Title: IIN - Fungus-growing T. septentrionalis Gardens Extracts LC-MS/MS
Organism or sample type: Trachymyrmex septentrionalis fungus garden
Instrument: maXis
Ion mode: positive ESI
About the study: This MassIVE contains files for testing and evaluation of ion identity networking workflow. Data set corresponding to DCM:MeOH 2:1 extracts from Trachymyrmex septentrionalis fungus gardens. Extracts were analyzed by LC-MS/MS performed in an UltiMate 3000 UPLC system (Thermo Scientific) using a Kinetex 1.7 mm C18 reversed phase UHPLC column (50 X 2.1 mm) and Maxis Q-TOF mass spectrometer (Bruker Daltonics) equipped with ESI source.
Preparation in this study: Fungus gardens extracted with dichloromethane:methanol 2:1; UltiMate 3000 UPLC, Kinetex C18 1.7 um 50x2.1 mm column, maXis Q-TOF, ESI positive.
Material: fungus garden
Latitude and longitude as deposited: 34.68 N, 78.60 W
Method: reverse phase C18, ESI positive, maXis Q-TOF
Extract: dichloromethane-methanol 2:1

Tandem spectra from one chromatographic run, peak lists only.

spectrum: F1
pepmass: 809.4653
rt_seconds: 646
data:
  106.0717: 26.0
  201.0179: 20.1
  275.0040: 28.7
  762.4700: 20.3
  767.2912: 23.3
  805.4913: 34.6
  805.6016: 97.0
  806.6090: 100.0
  807.4568: 20.3
  807.6031: 49.5

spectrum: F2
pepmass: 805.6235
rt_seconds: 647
data:
  133.9780: 7.1
  195.0037: 7.6
  198.9729: 8.9
  213.1158: 6.8
  282.9513: 9.1
  531.3906: 6.5
  580.3555: 8.2
  787.4727: 8.6
  803.5417: 6.7
  805.6277: 100.0

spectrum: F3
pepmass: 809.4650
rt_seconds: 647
data:
  117.0985: 3.1
  207.0602: 2.5
  392.2223: 2.5
  805.6217: 8.0
  806.4088: 2.5
  806.5943: 5.2
  806.6393: 8.7
  807.3162: 5.0
  807.5932: 3.4
  809.4655: 100.0

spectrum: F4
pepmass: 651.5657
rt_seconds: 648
data:
  115.0899: 100.0
  116.0686: 32.2
  215.0533: 30.4
  271.1073: 37.1
  333.2854: 24.7
  351.3153: 33.7
  352.2938: 22.0
  369.3081: 26.2
  369.3320: 25.5
  379.3525: 19.5

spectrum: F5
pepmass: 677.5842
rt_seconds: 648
data:
  115.0897: 86.4
  137.0668: 23.3
  161.1329: 35.2
  349.2675: 24.1
  377.2966: 29.2
  378.3143: 29.6
  385.3155: 100.0
  403.2746: 28.3
  403.3246: 23.7
  433.3427: 24.5

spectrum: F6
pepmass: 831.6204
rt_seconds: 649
data:
  267.0722: 63.6
  307.2598: 45.6
  341.0153: 44.8
  355.0711: 67.4
  461.3397: 49.4
  683.4378: 100.0
  684.4439: 45.2
  766.6534: 46.0
  787.4809: 53.6
  787.5096: 50.6

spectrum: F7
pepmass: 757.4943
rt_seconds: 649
data:
  176.9892: 18.0
  195.0062: 100.0
  329.0061: 13.4
  428.2431: 15.5
  563.5148: 18.2
  564.5126: 14.2
  585.4816: 15.2
  591.5402: 34.7
  617.5530: 15.6
  755.4985: 18.8

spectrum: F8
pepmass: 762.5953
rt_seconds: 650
data:
  141.0914: 44.6
  195.0139: 34.5
  262.1502: 19.6
  650.4844: 19.8
  696.5310: 26.8
  715.4221: 25.0
  725.5419: 20.6
  727.4648: 20.0
  758.8679: 21.0
  762.5857: 100.0

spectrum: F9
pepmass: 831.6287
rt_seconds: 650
data:
  221.0773: 3.5
  295.0957: 2.8
  504.1036: 3.3
  557.2759: 3.6
  683.4119: 3.6
  711.1145: 2.6
  785.3926: 2.8
  787.4758: 3.4
  828.1674: 2.9
  831.6316: 100.0

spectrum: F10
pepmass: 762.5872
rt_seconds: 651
data:
  115.9622: 23.8
  260.1148: 24.7
  262.8893: 22.0
  369.2944: 22.6
  430.8967: 23.5
  538.3204: 39.0
  695.5363: 29.1
  725.5579: 50.9
  727.3336: 22.9
  762.5865: 100.0

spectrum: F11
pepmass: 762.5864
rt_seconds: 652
data:
  195.0040: 23.6
  198.9611: 29.3
  264.1813: 26.1
  430.0748: 24.3
  625.5551: 26.3
  725.5209: 32.1
  725.5690: 38.8
  726.5327: 39.1
  758.8609: 27.6
  762.5836: 100.0

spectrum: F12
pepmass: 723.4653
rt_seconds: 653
data:
  164.0046: 82.0
  191.1084: 68.0
  313.1365: 62.9
  429.2809: 90.7
  563.4930: 70.1
  591.5070: 85.1
  625.5228: 86.6
  685.4476: 100.0
  686.4416: 86.6
  721.4886: 59.8
